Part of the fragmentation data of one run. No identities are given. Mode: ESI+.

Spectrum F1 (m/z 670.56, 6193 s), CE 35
mz | Height [%]
:--- | :---
355.299 | 15
383.438 | 44
397.430 | 73
411.289 | 3
425.462 | 8
493.509 | 9
565.036 | 9
565.654 | 100
652.490 | 26
653.300 | 32

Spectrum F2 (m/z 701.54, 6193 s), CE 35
mz | Height [%]
:--- | :---
293.208 | 29
319.296 | 22
383.321 | 7
419.363 | 35
447.476 | 8
473.487 | 21
549.542 | 9
585.666 | 45
613.573 | 100
637.462 | 5

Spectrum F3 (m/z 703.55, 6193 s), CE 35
mz | Height [%]
:--- | :---
293.235 | 14
294.240 | 14
319.264 | 14
420.391 | 19
421.430 | 37
475.513 | 25
586.557 | 35
587.551 | 50
614.484 | 64
615.634 | 100

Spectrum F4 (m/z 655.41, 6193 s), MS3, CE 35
mz | Height [%]
:--- | :---
190.970 | 10
309.277 | 14
372.969 | 18
459.507 | 46
542.564 | 29
551.372 | 100

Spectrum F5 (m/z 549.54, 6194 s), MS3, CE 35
mz | Height [%]
:--- | :---
211.377 | 28
237.290 | 100
238.909 | 82
247.121 | 24
265.622 | 8
285.418 | 12
313.373 | 25
321.453 | 5

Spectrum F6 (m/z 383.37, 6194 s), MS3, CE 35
mz | Height [%]
:--- | :---
109.009 | 6
120.984 | 3
123.108 | 13
124.946 | 6
137.263 | 19
151.216 | 3
165.046 | 5
211.072 | 6
239.217 | 100

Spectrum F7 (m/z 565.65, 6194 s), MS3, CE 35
mz | Height [%]
:--- | :---
164.910 | 7
197.001 | 8
217.286 | 20
235.157 | 7
239.270 | 9
253.226 | 100
281.121 | 9
295.119 | 9
357.366 | 8
487.533 | 9

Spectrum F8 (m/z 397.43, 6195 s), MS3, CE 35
mz | Height [%]
:--- | :---
146.984 | 6
151.110 | 5
161.358 | 5
207.206 | 12
217.301 | 29
235.148 | 31
253.199 | 100
270.813 | 5
271.430 | 9
281.174 | 6

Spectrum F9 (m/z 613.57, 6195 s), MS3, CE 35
mz | Height [%]
:--- | :---
275.292 | 28
287.499 | 9
293.185 | 100
333.248 | 68
357.431 | 28
361.373 | 43
557.601 | 43

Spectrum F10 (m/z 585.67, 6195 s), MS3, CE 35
mz | Height [%]
:--- | :---
246.237 | 20
265.398 | 29
275.331 | 12
301.380 | 49
305.537 | 45
319.362 | 100
359.319 | 29

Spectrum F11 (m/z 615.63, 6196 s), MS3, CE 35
mz | Height [%]
:--- | :---
295.039 | 42
331.623 | 100

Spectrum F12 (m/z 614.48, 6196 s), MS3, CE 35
mz | Height [%]
:--- | :---
293.279 | 100
333.521 | 14
558.114 | 17

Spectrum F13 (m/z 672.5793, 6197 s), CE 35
mz | Height [%]
:--- | :---
383.277 | 31
384.244 | 20
397.413 | 39
398.408 | 49
399.477 | 25
566.594 | 76
567.537 | 62
654.032 | 55
654.668 | 25
655.408 | 100

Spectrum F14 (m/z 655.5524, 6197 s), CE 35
mz | Height [%]
:--- | :---
383.424 | 44
384.416 | 66
390.109 | 21
397.320 | 22
409.014 | 26
493.415 | 30
505.523 | 18
522.662 | 19
539.191 | 27
637.413 | 100

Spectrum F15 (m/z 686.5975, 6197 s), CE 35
mz | Height [%]
:--- | :---
355.354 | 44
381.347 | 61
383.347 | 100
398.382 | 13
409.333 | 11
549.590 | 86
565.785 | 12
566.551 | 23
567.626 | 11
637.552 | 58

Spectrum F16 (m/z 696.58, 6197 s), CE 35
mz | Height [%]
:--- | :---
383.440 | 24
397.414 | 61
409.435 | 38
423.463 | 5
451.400 | 13
563.506 | 38
591.612 | 100
664.369 | 8
678.709 | 13
679.473 | 34

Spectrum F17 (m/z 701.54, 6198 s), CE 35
mz | Height [%]
:--- | :---
293.210 | 33
319.366 | 29
355.328 | 7
419.281 | 46
447.440 | 6
473.479 | 20
549.555 | 8
585.522 | 36
613.620 | 100
683.187 | 5

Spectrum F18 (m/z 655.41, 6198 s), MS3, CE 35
mz | Height [%]
:--- | :---
225.302 | 34
313.148 | 66
371.178 | 28
417.116 | 95
447.154 | 77
551.185 | 100
611.479 | 47

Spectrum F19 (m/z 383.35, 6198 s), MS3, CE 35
mz | Height [%]
:--- | :---
109.157 | 7
111.045 | 6
124.954 | 11
128.715 | 4
136.836 | 10
165.234 | 6
211.094 | 13
221.245 | 7
239.234 | 100
356.738 | 5

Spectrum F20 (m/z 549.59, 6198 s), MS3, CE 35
mz | Height [%]
:--- | :---
177.199 | 8
223.257 | 11
237.285 | 54
239.337 | 100
265.241 | 36
285.272 | 31
293.361 | 12
295.392 | 7
297.353 | 12
313.374 | 89

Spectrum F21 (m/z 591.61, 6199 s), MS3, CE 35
mz | Height [%]
:--- | :---
193.187 | 10
207.438 | 17
217.186 | 36
235.457 | 26
253.210 | 100
255.258 | 8
271.261 | 16
281.196 | 24
285.325 | 9
373.532 | 13

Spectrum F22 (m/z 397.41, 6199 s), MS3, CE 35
mz | Height [%]
:--- | :---
150.976 | 8
179.045 | 8
189.210 | 9
193.113 | 11
207.152 | 9
217.075 | 29
235.257 | 39
253.246 | 100
271.044 | 25
323.186 | 7

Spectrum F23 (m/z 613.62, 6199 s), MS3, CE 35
mz | Height [%]
:--- | :---
262.920 | 45
274.062 | 44
293.180 | 52
319.131 | 13
321.497 | 36
333.258 | 100
361.636 | 41
405.507 | 22
557.732 | 11
569.527 | 19

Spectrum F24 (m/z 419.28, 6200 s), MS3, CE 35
mz | Height [%]
:--- | :---
237.131 | 13
263.357 | 70
275.463 | 100
293.283 | 39
333.152 | 25
363.473 | 18

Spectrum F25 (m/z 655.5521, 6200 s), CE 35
mz | Height [%]
:--- | :---
280.079 | 25
371.101 | 25
384.345 | 29
389.321 | 23
424.479 | 20
451.406 | 20
521.544 | 42
606.544 | 22
619.415 | 20
637.524 | 100

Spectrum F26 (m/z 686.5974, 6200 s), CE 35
mz | Height [%]
:--- | :---
355.325 | 39
381.443 | 61
383.343 | 100
384.409 | 14
397.395 | 13
398.343 | 21
549.549 | 84
566.558 | 38
567.599 | 13
637.534 | 50

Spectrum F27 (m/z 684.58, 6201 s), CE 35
mz | Height [%]
:--- | :---
355.390 | 14
383.409 | 40
397.393 | 54
411.388 | 2
425.392 | 4
493.729 | 5
509.533 | 3
565.527 | 100
593.532 | 4
666.598 | 3

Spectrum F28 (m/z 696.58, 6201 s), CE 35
mz | Height [%]
:--- | :---
381.424 | 9
383.369 | 27
397.448 | 53
409.375 | 35
423.430 | 7
451.450 | 17
563.478 | 40
591.540 | 100
664.434 | 8
679.215 | 49

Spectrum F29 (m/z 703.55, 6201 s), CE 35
mz | Height [%]
:--- | :---
293.247 | 30
295.210 | 22
319.251 | 22
420.255 | 18
421.341 | 48
475.386 | 31
586.610 | 44
587.580 | 48
614.505 | 100
615.560 | 96

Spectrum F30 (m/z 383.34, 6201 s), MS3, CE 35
mz | Height [%]
:--- | :---
110.999 | 1
123.130 | 6
127.226 | 2
137.098 | 15
151.283 | 5
179.520 | 4
193.100 | 5
211.052 | 24
239.004 | 100
295.029 | 2

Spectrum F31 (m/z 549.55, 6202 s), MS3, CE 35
mz | Height [%]
:--- | :---
210.802 | 19
219.348 | 64
237.252 | 60
239.175 | 70
247.479 | 19
265.463 | 25
267.272 | 19
312.901 | 7
313.574 | 100
428.714 | 10

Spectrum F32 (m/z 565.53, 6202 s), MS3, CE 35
mz | Height [%]
:--- | :---
186.958 | 8
217.289 | 100
225.484 | 33
235.180 | 85
253.224 | 95
271.229 | 52
281.463 | 36
285.425 | 12
293.022 | 13
439.198 | 8

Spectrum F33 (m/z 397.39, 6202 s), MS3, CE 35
mz | Height [%]
:--- | :---
120.934 | 11
137.300 | 9
151.232 | 25
165.212 | 10
179.044 | 18
207.224 | 29
217.387 | 12
235.125 | 49
253.243 | 100
270.443 | 19

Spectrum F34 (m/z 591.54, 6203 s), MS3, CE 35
mz | Height [%]
:--- | :---
217.137 | 48
243.225 | 18
245.369 | 12
247.340 | 14
253.067 | 100
265.405 | 20
270.914 | 11
279.134 | 15
281.244 | 37
339.453 | 8

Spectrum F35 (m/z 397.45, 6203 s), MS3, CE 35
mz | Height [%]
:--- | :---
121.035 | 11
132.891 | 9
135.093 | 7
137.090 | 7
169.193 | 7
193.008 | 10
207.274 | 14
217.230 | 38
235.292 | 32
253.082 | 100

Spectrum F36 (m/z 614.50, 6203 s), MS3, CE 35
mz | Height [%]
:--- | :---
333.091 | 100
334.289 | 19
337.388 | 35
453.315 | 28

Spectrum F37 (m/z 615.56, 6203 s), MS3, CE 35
mz | Height [%]
:--- | :---
245.860 | 25
247.558 | 26
276.309 | 16
293.372 | 22
303.430 | 33
333.520 | 25
335.832 | 100
489.561 | 13
527.198 | 76
559.107 | 24

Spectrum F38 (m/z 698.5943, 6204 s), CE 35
mz | Height [%]
:--- | :---
397.321 | 62
398.403 | 58
409.403 | 35
564.554 | 46
565.595 | 25
591.865 | 34
592.630 | 100
593.613 | 31
680.397 | 65
681.426 | 22

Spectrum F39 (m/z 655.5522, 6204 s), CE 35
mz | Height [%]
:--- | :---
222.807 | 73
308.866 | 42
383.343 | 45
384.422 | 80
400.927 | 52
418.095 | 30
606.381 | 53
620.536 | 65
624.303 | 90
637.315 | 100

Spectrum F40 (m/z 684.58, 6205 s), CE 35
mz | Height [%]
:--- | :---
355.423 | 10
383.362 | 38
397.409 | 63
411.344 | 2
425.430 | 9
493.546 | 4
509.521 | 4
537.470 | 3
565.547 | 100
593.600 | 3

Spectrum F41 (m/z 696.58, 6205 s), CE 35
mz | Height [%]
:--- | :---
383.409 | 20
397.401 | 60
409.413 | 43
425.504 | 6
451.465 | 13
563.476 | 31
591.504 | 100
678.217 | 5
678.858 | 7
679.501 | 40

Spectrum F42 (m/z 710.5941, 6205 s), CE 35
mz | Height [%]
:--- | :---
397.403 | 54
409.434 | 42
423.294 | 4
425.317 | 4
451.475 | 17
563.538 | 35
591.523 | 100
664.547 | 4
678.187 | 6
679.511 | 20

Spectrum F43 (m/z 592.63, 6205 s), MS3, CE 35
mz | Height [%]
:--- | :---
176.050 | 51
194.130 | 56
217.343 | 100
248.446 | 27
253.204 | 20
254.282 | 50
262.469 | 65
279.252 | 47
288.409 | 23
578.730 | 23

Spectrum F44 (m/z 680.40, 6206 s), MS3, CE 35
mz | Height [%]
:--- | :---
279.433 | 19
383.165 | 82
384.601 | 21
452.500 | 99
563.551 | 72
564.637 | 100
592.496 | 21
662.759 | 15

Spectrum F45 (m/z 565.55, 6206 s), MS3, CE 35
mz | Height [%]
:--- | :---
160.904 | 11
217.168 | 36
235.140 | 26
238.875 | 4
253.247 | 100
271.255 | 30
313.420 | 4
357.630 | 7
410.252 | 5
453.689 | 10

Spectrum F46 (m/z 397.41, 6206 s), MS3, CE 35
mz | Height [%]
:--- | :---
134.973 | 4
151.190 | 5
161.071 | 5
189.328 | 4
207.267 | 11
217.259 | 20
225.156 | 4
235.237 | 23
253.185 | 100
270.958 | 19

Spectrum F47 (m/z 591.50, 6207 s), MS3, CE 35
mz | Height [%]
:--- | :---
175.033 | 22
179.133 | 82
191.138 | 25
217.198 | 89
224.972 | 21
235.247 | 22
253.143 | 100
261.536 | 48
263.246 | 37
343.508 | 20

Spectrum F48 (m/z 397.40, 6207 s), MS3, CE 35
mz | Height [%]
:--- | :---
121.279 | 13
146.925 | 9
150.858 | 9
161.071 | 8
179.009 | 6
183.253 | 5
217.237 | 35
235.271 | 11
253.165 | 100
271.240 | 6

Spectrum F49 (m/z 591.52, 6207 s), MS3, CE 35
mz | Height [%]
:--- | :---
177.387 | 60
217.278 | 17
235.260 | 5
247.414 | 32
253.141 | 100
265.461 | 20
271.457 | 6
299.091 | 7
341.419 | 5
509.432 | 5

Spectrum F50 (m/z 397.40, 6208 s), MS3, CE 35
mz | Height [%]
:--- | :---
124.706 | 19
139.091 | 26
165.077 | 22
175.313 | 12
217.174 | 41
235.139 | 64
235.766 | 12
253.272 | 100
263.430 | 11
271.160 | 49

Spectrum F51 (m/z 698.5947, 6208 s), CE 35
mz | Height [%]
:--- | :---
383.291 | 18
397.318 | 35
398.375 | 48
410.320 | 23
467.457 | 19
564.577 | 23
591.775 | 24
592.577 | 100
593.677 | 22
680.424 | 68

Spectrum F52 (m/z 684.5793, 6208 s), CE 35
mz | Height [%]
:--- | :---
355.348 | 11
383.443 | 47
397.396 | 69
411.484 | 3
425.502 | 6
493.556 | 4
509.388 | 3
537.531 | 3
565.519 | 100
593.559 | 7

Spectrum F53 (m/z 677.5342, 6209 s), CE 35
mz | Height [%]
:--- | :---
293.291 | 15
294.296 | 9
295.343 | 23
419.329 | 15
420.315 | 18
421.383 | 44
449.433 | 15
561.644 | 10
588.584 | 43
589.609 | 100

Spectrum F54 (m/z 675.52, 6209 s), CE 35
mz | Height [%]
:--- | :---
293.200 | 49
383.468 | 4
418.824 | 10
419.485 | 55
447.345 | 4
515.515 | 5
559.561 | 4
587.542 | 100
615.588 | 5
657.684 | 4

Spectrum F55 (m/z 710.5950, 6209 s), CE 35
mz | Height [%]
:--- | :---
383.343 | 40
397.334 | 56
409.372 | 51
423.473 | 7
451.470 | 20
563.570 | 55
591.008 | 8
591.657 | 100
678.347 | 12
679.491 | 16

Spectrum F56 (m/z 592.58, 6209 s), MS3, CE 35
mz | Height [%]
:--- | :---
207.486 | 57
209.019 | 17
217.023 | 100
235.155 | 50
253.409 | 62
272.075 | 63
279.162 | 40
339.591 | 56
430.665 | 32
496.494 | 72

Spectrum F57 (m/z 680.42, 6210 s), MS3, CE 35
mz | Height [%]
:--- | :---
379.601 | 6
383.478 | 33
384.536 | 22
424.414 | 4
452.315 | 47
507.903 | 3
564.445 | 100
591.625 | 12

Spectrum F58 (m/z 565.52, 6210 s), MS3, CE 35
mz | Height [%]
:--- | :---
193.269 | 12
217.130 | 42
225.084 | 3
235.235 | 21
239.193 | 10
253.153 | 100
263.134 | 6
271.008 | 13

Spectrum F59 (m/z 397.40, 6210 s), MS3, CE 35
mz | Height [%]
:--- | :---
127.060 | 5
168.873 | 4
179.148 | 9
217.201 | 13
225.231 | 4
235.214 | 21
253.268 | 100
271.194 | 16
281.435 | 5
291.237 | 9

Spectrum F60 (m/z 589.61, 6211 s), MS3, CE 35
mz | Height [%]
:--- | :---
264.995 | 91
277.288 | 49
294.275 | 67
305.412 | 52
333.406 | 70
334.707 | 100
335.473 | 42
347.047 | 56
363.453 | 67
533.419 | 47

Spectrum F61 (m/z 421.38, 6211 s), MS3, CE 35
mz | Height [%]
:--- | :---
277.230 | 100
335.314 | 27

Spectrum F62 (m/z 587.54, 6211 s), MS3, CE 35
mz | Height [%]
:--- | :---
233.228 | 6
243.244 | 6
274.994 | 63
277.783 | 12
293.163 | 100
317.614 | 13
333.407 | 18
513.640 | 7
530.496 | 11
531.520 | 57

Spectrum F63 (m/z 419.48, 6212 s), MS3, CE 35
mz | Height [%]
:--- | :---
172.192 | 9
180.491 | 7
262.879 | 8
275.099 | 56
291.081 | 15
293.268 | 100
333.591 | 29
363.353 | 50

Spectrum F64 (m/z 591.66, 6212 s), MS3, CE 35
mz | Height [%]
:--- | :---
189.192 | 11
217.241 | 54
235.228 | 21
245.020 | 14
253.287 | 100
271.119 | 10
279.186 | 30
281.331 | 10
339.684 | 13
355.751 | 9

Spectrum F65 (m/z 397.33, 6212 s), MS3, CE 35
mz | Height [%]
:--- | :---
123.076 | 8
127.134 | 10
146.992 | 16
169.220 | 7
217.167 | 23
235.124 | 16
245.075 | 18
253.153 | 100
271.004 | 15
298.891 | 14

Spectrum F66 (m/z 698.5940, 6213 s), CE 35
mz | Height [%]
:--- | :---
397.378 | 39
398.383 | 46
409.343 | 22
467.532 | 23
564.471 | 23
592.503 | 100
593.440 | 32
679.904 | 29
680.573 | 47
681.471 | 20

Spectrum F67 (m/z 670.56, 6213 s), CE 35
mz | Height [%]
:--- | :---
355.315 | 3
383.376 | 33
397.409 | 61
437.290 | 2
493.520 | 13
537.434 | 2
565.536 | 100
593.409 | 2
652.892 | 39
653.493 | 11

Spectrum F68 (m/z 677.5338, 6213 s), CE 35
mz | Height [%]
:--- | :---
293.263 | 12
294.212 | 9
295.234 | 20
419.455 | 15
420.422 | 17
421.406 | 45
449.533 | 10
561.596 | 11
588.604 | 57
589.576 | 100

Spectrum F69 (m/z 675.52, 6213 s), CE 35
mz | Height [%]
:--- | :---
293.320 | 44
321.355 | 5
383.327 | 8
419.411 | 53
447.397 | 4
515.465 | 5
565.441 | 5
586.716 | 9
587.531 | 100
615.641 | 14

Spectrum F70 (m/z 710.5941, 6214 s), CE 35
mz | Height [%]
:--- | :---
383.395 | 32
397.391 | 44
409.395 | 51
423.467 | 11
425.400 | 8
451.309 | 16
563.548 | 40
591.079 | 14
591.688 | 100
679.354 | 14

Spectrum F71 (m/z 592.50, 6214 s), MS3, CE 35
mz | Height [%]
:--- | :---
218.304 | 75
235.223 | 54
253.207 | 52
254.233 | 49
270.805 | 58
280.435 | 65
282.286 | 64
322.732 | 52
340.539 | 100
456.902 | 75

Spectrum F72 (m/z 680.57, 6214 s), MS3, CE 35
mz | Height [%]
:--- | :---
316.488 | 26
383.481 | 56
384.256 | 32
398.046 | 26
409.404 | 51
452.542 | 43
501.363 | 35
508.487 | 16
564.549 | 100
592.676 | 33

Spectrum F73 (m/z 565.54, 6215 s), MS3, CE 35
mz | Height [%]
:--- | :---
161.044 | 9
165.218 | 6
207.069 | 11
217.240 | 44
235.228 | 35
245.270 | 14
253.140 | 100
271.202 | 4
281.572 | 15
436.834 | 5

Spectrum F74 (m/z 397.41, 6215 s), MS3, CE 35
mz | Height [%]
:--- | :---
122.919 | 5
135.133 | 7
137.175 | 3
175.232 | 4
207.116 | 10
217.243 | 28
225.195 | 5
235.116 | 19
253.142 | 100
271.174 | 27

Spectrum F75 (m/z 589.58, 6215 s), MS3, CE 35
mz | Height [%]
:--- | :---
265.254 | 54
279.097 | 69
293.241 | 40
305.254 | 18
323.248 | 100
333.280 | 85
335.399 | 74
351.543 | 53
533.121 | 42

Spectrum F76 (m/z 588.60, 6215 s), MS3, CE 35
mz | Height [%]
:--- | :---
177.156 | 24
263.087 | 27
275.304 | 21
293.366 | 71
294.802 | 87
334.432 | 42
335.390 | 38
363.122 | 24
532.380 | 100
533.561 | 57

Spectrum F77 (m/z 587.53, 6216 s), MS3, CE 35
mz | Height [%]
:--- | :---
217.509 | 30
274.502 | 38
275.210 | 19
291.487 | 19
292.693 | 32
293.346 | 49
321.313 | 22
333.259 | 44
512.541 | 13
531.495 | 100

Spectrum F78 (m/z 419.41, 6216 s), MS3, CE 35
mz | Height [%]
:--- | :---
263.228 | 16
275.411 | 76
293.254 | 100
314.887 | 27
319.394 | 16
321.661 | 17
333.354 | 86
363.230 | 30

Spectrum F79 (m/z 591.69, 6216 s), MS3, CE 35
mz | Height [%]
:--- | :---
175.072 | 27
191.378 | 18
217.232 | 84
235.351 | 25
247.435 | 14
253.029 | 100
262.483 | 39
481.797 | 21
517.674 | 29
585.707 | 24

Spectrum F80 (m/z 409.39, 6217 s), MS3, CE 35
mz | Height [%]
:--- | :---
121.167 | 11
137.115 | 17
164.992 | 51
167.326 | 20
231.539 | 16
234.079 | 17
247.267 | 100
265.131 | 68
302.890 | 13
321.398 | 31

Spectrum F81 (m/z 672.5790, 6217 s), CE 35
mz | Height [%]
:--- | :---
383.334 | 17
384.311 | 22
397.414 | 55
398.405 | 46
399.342 | 27
566.508 | 100
567.669 | 45
637.495 | 12
654.199 | 55
655.085 | 62

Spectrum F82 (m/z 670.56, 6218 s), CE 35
mz | Height [%]
:--- | :---
355.396 | 8
383.297 | 36
397.301 | 70
425.472 | 4
493.455 | 8
565.593 | 100
593.609 | 5
652.176 | 4
652.936 | 48
653.652 | 3

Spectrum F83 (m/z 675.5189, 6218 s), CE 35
mz | Height [%]
:--- | :---
293.206 | 42
321.275 | 4
383.455 | 5
419.357 | 55
447.459 | 8
515.386 | 3
565.610 | 3
587.528 | 100
615.667 | 7
657.554 | 2

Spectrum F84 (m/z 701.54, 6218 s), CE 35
mz | Height [%]
:--- | :---
293.319 | 32
319.236 | 33
383.248 | 8
419.431 | 45
445.461 | 9
473.425 | 16
549.678 | 5
585.530 | 45
613.480 | 100
683.746 | 5

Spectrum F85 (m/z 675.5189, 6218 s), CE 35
mz | Height [%]
:--- | :---
293.312 | 15
295.292 | 24
419.438 | 16
420.325 | 16
421.356 | 40
449.455 | 11
561.483 | 8
587.610 | 8
588.587 | 42
589.522 | 100

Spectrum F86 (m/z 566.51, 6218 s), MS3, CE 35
mz | Height [%]
:--- | :---
254.261 | 100
342.102 | 59
352.556 | 33

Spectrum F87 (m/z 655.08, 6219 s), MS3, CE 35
mz | Height [%]
:--- | :---
225.066 | 27
237.416 | 100
251.410 | 15
269.286 | 35
373.209 | 25
424.507 | 23
431.215 | 40
466.224 | 15
551.134 | 28
626.643 | 19

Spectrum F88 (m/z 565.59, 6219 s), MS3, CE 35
mz | Height [%]
:--- | :---
175.162 | 10
193.249 | 7
196.803 | 9
207.269 | 23
217.173 | 53
235.046 | 16
239.198 | 12
253.187 | 100
271.000 | 32
313.346 | 27

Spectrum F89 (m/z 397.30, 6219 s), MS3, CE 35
mz | Height [%]
:--- | :---
120.954 | 7
137.098 | 7
151.127 | 9
179.196 | 6
193.212 | 7
207.364 | 6
217.180 | 27
235.279 | 34
253.192 | 100
271.156 | 12

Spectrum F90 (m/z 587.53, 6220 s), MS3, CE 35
mz | Height [%]
:--- | :---
201.845 | 2
247.126 | 3
263.262 | 13
275.284 | 15
293.132 | 100
321.270 | 2
333.486 | 62
487.925 | 2
531.540 | 40

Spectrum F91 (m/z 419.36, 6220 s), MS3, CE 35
mz | Height [%]
:--- | :---
195.359 | 50
211.012 | 50
218.066 | 9
263.679 | 21
265.451 | 21
274.269 | 35
275.032 | 100
291.162 | 14
293.438 | 55
363.463 | 28

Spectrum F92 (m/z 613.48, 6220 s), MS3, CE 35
mz | Height [%]
:--- | :---
274.577 | 69
275.450 | 38
293.404 | 67
321.306 | 31
333.353 | 100
359.361 | 33
432.288 | 20
473.491 | 20
557.523 | 66
569.538 | 15

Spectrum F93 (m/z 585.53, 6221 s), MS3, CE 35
mz | Height [%]
:--- | :---
273.064 | 23
301.224 | 21
319.407 | 62
359.321 | 100
529.274 | 24

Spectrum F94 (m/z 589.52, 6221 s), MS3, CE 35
mz | Height [%]
:--- | :---
276.316 | 52
283.174 | 25
288.302 | 15
292.281 | 35
293.414 | 18
334.294 | 100
335.486 | 67
351.782 | 22
532.282 | 70
533.615 | 16

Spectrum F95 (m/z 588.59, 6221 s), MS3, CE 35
mz | Height [%]
:--- | :---
265.298 | 13
275.396 | 30
293.382 | 10
294.481 | 17
333.451 | 14
334.499 | 19
533.525 | 100
544.484 | 25

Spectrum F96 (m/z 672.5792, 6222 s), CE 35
mz | Height [%]
:--- | :---
265.199 | 15
299.276 | 20
348.171 | 8
398.473 | 28
566.457 | 24
567.519 | 13
598.343 | 10
634.552 | 8
640.813 | 8
655.275 | 100

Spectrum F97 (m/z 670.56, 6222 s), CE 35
mz | Height [%]
:--- | :---
355.034 | 3
355.715 | 5
369.254 | 2
370.451 | 2
383.329 | 29
397.335 | 76
493.348 | 7
565.466 | 100
593.644 | 10
652.938 | 39

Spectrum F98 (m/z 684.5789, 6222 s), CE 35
mz | Height [%]
:--- | :---
355.383 | 20
381.435 | 66
383.316 | 100
384.363 | 12
397.379 | 11
398.375 | 17
549.451 | 89
566.534 | 34
567.516 | 13
637.477 | 44

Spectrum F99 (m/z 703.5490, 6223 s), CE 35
mz | Height [%]
:--- | :---
293.196 | 20
294.217 | 17
295.300 | 18
420.437 | 25
421.457 | 39
475.455 | 26
586.841 | 23
587.685 | 46
614.703 | 59
615.628 | 100

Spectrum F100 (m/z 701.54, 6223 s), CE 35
mz | Height [%]
:--- | :---
293.198 | 29
319.275 | 25
383.319 | 8
419.343 | 34
445.330 | 10
447.419 | 6
473.524 | 11
585.486 | 39
613.592 | 100
682.833 | 5

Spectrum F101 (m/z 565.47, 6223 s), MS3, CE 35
mz | Height [%]
:--- | :---
161.213 | 9
169.155 | 9
174.935 | 9
207.320 | 15
217.115 | 24
235.241 | 49
253.233 | 100
263.128 | 12
271.256 | 31
281.451 | 14

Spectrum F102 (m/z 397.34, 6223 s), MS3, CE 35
mz | Height [%]
:--- | :---
151.135 | 20
171.171 | 14
179.096 | 17
193.071 | 17
217.206 | 59
225.132 | 15
235.221 | 44
252.595 | 29
253.243 | 100
271.064 | 49

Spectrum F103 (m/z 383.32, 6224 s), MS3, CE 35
mz | Height [%]
:--- | :---
122.983 | 6
125.189 | 5
127.010 | 3
136.839 | 17
151.062 | 12
165.160 | 10
193.196 | 8
211.141 | 3
221.454 | 21
239.202 | 100

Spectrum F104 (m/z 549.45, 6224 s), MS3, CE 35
mz | Height [%]
:--- | :---
219.247 | 36
236.999 | 100
237.690 | 9
239.263 | 43
265.452 | 29
313.367 | 93
475.558 | 11

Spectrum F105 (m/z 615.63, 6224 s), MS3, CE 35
mz | Height [%]
:--- | :---
275.225 | 100
295.473 | 34
321.444 | 18
331.382 | 58

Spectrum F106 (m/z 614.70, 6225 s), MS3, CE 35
mz | Height [%]
:--- | :---
212.824 | 67
274.997 | 32
280.203 | 71
293.221 | 33
294.232 | 100
294.897 | 46
333.268 | 47
334.272 | 55
362.317 | 54
559.647 | 66

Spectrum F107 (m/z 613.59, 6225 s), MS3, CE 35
mz | Height [%]
:--- | :---
263.197 | 9
290.349 | 6
293.259 | 100
320.177 | 13
333.322 | 21
335.146 | 6
377.565 | 11
382.230 | 11
471.904 | 19
557.914 | 46

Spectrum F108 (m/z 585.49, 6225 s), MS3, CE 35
mz | Height [%]
:--- | :---
244.942 | 10
289.309 | 17
301.288 | 36
333.481 | 29
347.137 | 16
359.237 | 100

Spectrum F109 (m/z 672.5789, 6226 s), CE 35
mz | Height [%]
:--- | :---
384.304 | 25
397.432 | 38
398.430 | 72
399.421 | 55
495.603 | 24
566.528 | 67
567.641 | 87
641.118 | 18
654.355 | 61
655.288 | 100

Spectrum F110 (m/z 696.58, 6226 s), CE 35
mz | Height [%]
:--- | :---
383.374 | 21
397.345 | 63
409.459 | 35
423.388 | 11
451.347 | 10
563.495 | 23
591.539 | 100
664.513 | 9
678.623 | 9
679.320 | 39

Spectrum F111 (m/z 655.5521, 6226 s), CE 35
mz | Height [%]
:--- | :---
355.393 | 15
383.759 | 30
400.837 | 14
406.892 | 11
427.297 | 12
483.213 | 13
596.522 | 14
608.822 | 11
624.585 | 30
637.415 | 100

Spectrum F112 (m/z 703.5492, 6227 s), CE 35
mz | Height [%]
:--- | :---
321.310 | 23
419.417 | 22
420.394 | 25
421.448 | 38
474.498 | 13
475.537 | 32
586.761 | 17
587.646 | 48
614.575 | 68
615.585 | 100

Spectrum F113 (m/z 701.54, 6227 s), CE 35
mz | Height [%]
:--- | :---
293.246 | 38
319.338 | 22
321.375 | 8
383.325 | 10
419.500 | 36
445.306 | 12
473.416 | 14
585.508 | 33
613.513 | 100
683.155 | 9

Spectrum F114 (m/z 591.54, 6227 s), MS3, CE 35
mz | Height [%]
:--- | :---
173.355 | 12
211.433 | 10
217.155 | 24
224.850 | 10
235.041 | 30
253.257 | 100
265.319 | 7
271.110 | 8
355.362 | 7
408.011 | 11

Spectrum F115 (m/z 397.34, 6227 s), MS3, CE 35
mz | Height [%]
:--- | :---
137.163 | 10
146.737 | 7
185.012 | 8
207.061 | 14
217.238 | 13
225.291 | 12
235.217 | 36
253.102 | 100
281.337 | 6
314.388 | 6

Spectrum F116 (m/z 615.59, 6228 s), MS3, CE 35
mz | Height [%]
:--- | :---
323.250 | 38
331.317 | 36
334.984 | 39
358.182 | 100
359.417 | 32
363.625 | 83
434.673 | 37
446.485 | 78
536.472 | 48
559.842 | 41

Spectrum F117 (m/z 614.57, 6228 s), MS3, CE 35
mz | Height [%]
:--- | :---
275.165 | 38
293.423 | 33
294.242 | 100
330.316 | 35
333.405 | 25
334.179 | 45
353.201 | 26
362.338 | 18
363.591 | 12

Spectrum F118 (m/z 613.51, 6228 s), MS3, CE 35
mz | Height [%]
:--- | :---
275.311 | 76
289.249 | 30
293.287 | 100
305.489 | 19
307.678 | 35
319.304 | 36
333.450 | 58
349.444 | 33
387.363 | 51
557.788 | 88

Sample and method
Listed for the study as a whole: food metagenome, blank sample
Acquired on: LTQ-FT (Thermo Fisher Scientific)
Run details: food: Cheese (Parmesan); organism: food metagenome
Study: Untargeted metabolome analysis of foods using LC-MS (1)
